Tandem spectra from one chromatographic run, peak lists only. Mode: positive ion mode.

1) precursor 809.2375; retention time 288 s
++++ [>50%]	177.113 133.087
+++ [15-50%]	265.169 243.156 221.140 199.125 146.094 89.060
++ [4-15%]	232.133 219.118 168.108 155.100 124.082 87.044

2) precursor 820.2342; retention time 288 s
++++ [>50%]	177.112 133.087
+++ [15-50%]	265.164 221.141 199.127 168.108 155.099 146.094 131.073 124.080 117.093 89.060
++ [4-15%]	232.130 102.069

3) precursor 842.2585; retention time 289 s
++++ [>50%]	133.087
+++ [15-50%]	243.153 221.140 212.134 199.126 188.107 177.113 175.095 146.094 117.092 89.060 87.046
++ [4-15%]	166.091 144.077

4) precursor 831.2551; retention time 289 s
++++ [>50%]	177.113 133.087
+++ [15-50%]	221.139 199.126 175.093 111.075 102.069 89.060
++ [4-15%]	485.308 265.164 243.154 223.126 190.122 124.080

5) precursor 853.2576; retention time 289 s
++++ [>50%]	177.113 133.087
+++ [15-50%]	243.153 221.139 188.103 168.107 146.094 124.083 89.060 87.046
++ [4-15%]	254.147 190.119 178.117 155.101

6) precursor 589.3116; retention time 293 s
++++ [>50%]	466.231 465.223 464.216 133.086
+++ [15-50%]	589.304 421.234 348.207 343.165 188.104 177.113 166.091 124.082 89.061 73.029

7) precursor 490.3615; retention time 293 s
++++ [>50%]	430.334
+++ [15-50%]	431.336 412.322 383.296 273.222 255.211 161.135
++ [4-15%]	472.340 413.325 384.296 274.225 256.214 161.099 121.065

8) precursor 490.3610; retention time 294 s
++++ [>50%]	430.332
+++ [15-50%]	490.354 431.335 412.324 383.295 273.222 161.134
++ [4-15%]	472.345 432.340 413.322 384.300 274.227 255.212 165.090

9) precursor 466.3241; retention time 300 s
++++ [>50%]	412.284 337.255
+++ [15-50%]	413.288 338.255 319.242 227.181 227.145 214.170 213.164 209.134 199.149 159.117 158.083 157.105

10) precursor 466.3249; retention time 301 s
++++ [>50%]	412.286 337.255
+++ [15-50%]	413.289 319.245 241.200 227.145 213.165 211.148 209.134 199.149 197.134 187.149 159.119 158.083

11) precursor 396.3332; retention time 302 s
++++ [>50%]	396.328
++ [4-15%]	147.113 145.104 133.102 88.043

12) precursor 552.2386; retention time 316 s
++++ [>50%]	529.213 511.202 493.194 413.237 395.228
+++ [15-50%]	547.222 530.215 512.204 494.195 449.256 431.251 414.244 396.234
++ [4-15%]	513.203

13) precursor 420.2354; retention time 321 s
++++ [>50%]	295.145
+++ [15-50%]	296.148 166.087 130.066
++ [4-15%]	280.121 235.123 180.102 167.090
+ [<4%]	281.126 277.134 249.141 236.129 164.075 131.071

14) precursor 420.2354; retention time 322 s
++++ [>50%]	295.145
+++ [15-50%]	296.148 166.087 130.066
++ [4-15%]	280.121 277.136 235.123 180.103 167.092
+ [<4%]	236.129 222.116 164.072 136.076 131.070

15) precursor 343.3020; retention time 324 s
++++ [>50%]	240.233
++ [4-15%]	241.236 183.176 109.101 71.087
+ [<4%]	123.117 95.088

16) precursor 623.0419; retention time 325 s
++++ [>50%]	540.007
+++ [15-50%]	558.018 477.989 475.995 393.971
++ [4-15%]	541.009 478.987 455.989 415.973 413.977 351.961 331.956 289.944

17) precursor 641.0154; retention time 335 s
++++ [>50%]	602.021 503.580 502.870 449.827 345.150 269.879 251.128

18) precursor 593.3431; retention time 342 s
++++ [>50%]	303.171 180.103
++ [4-15%]	468.250 344.173 343.167 304.174 181.107 124.077
+ [<4%]	470.263 469.253 305.182

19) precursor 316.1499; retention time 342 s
++++ [>50%]	180.103
+++ [15-50%]	240.055 222.045
++ [4-15%]	303.178 258.067 242.072 224.063 206.052 204.034 181.107 124.079 120.082
+ [<4%]	223.048 196.067

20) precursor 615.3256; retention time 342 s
++++ [>50%]	325.152 313.153
+++ [15-50%]	615.318 202.085
++ [4-15%]	490.231 326.154 315.168 314.155 303.169 281.163 203.090 180.103
+ [<4%]	492.249 327.163

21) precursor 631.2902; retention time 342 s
++++ [>50%]	631.281 365.141 347.129
+++ [15-50%]	508.213 367.152 329.119 180.104
++ [4-15%]	510.227 509.212 506.199 452.181 377.136 359.130 348.135

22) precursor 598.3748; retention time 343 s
++++ [>50%]	180.103
+++ [15-50%]	303.171 181.107
++ [4-15%]	470.262 305.183 304.176
+ [<4%]	345.179 306.184 182.111 124.078

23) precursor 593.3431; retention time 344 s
++++ [>50%]	303.171 180.103
++ [4-15%]	468.250 344.173 343.166 304.174 181.106 124.077
+ [<4%]	469.253

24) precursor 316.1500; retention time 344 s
++++ [>50%]	180.103
+++ [15-50%]	240.056 222.047
++ [4-15%]	258.069 224.058 204.034 181.105 138.092 134.098 124.077 121.093
+ [<4%]	242.069 166.089 120.082

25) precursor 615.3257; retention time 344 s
++++ [>50%]	313.153
+++ [15-50%]	325.153 314.157 202.085
++ [4-15%]	490.232 326.154 315.166 303.170 203.089 190.086 180.102 146.059
+ [<4%]	367.163 327.165

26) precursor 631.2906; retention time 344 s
++++ [>50%]	365.139 347.129
+++ [15-50%]	508.210 506.200 452.183 348.134 329.119
++ [4-15%]	509.212 377.142 367.154 366.142 359.128 349.138 180.103

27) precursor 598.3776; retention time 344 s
++++ [>50%]	180.103
+++ [15-50%]	305.180 303.172 181.106
++ [4-15%]	470.259 345.181 304.175 182.107
+ [<4%]	573.276 344.170 124.075

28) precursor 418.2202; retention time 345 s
++++ [>50%]	130.066
+++ [15-50%]	301.153 289.157 229.136
++ [4-15%]	302.157 290.160 273.155 131.069
+ [<4%]	303.159 271.146 260.130 243.147 230.143 172.111

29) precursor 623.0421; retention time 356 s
++++ [>50%]	540.006
+++ [15-50%]	558.016 477.990 475.993
++ [4-15%]	541.005 457.985 455.991 415.978 413.978 393.971 353.956 351.958 331.952

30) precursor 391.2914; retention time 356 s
++++ [>50%]	309.258 145.102
+++ [15-50%]	355.264 310.259 245.154 227.144 215.181 213.165 199.149 159.118 149.133 147.117 133.103 107.085

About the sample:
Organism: Homo sapiens
Acquired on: maXis
Preparation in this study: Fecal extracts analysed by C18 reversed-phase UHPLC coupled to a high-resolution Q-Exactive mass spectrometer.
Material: feces
Clinical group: Crohn's disease
Study: IBD Severity Part 2 Human Samples
Keywords: Human, IBD, Fecal, Serum
Repository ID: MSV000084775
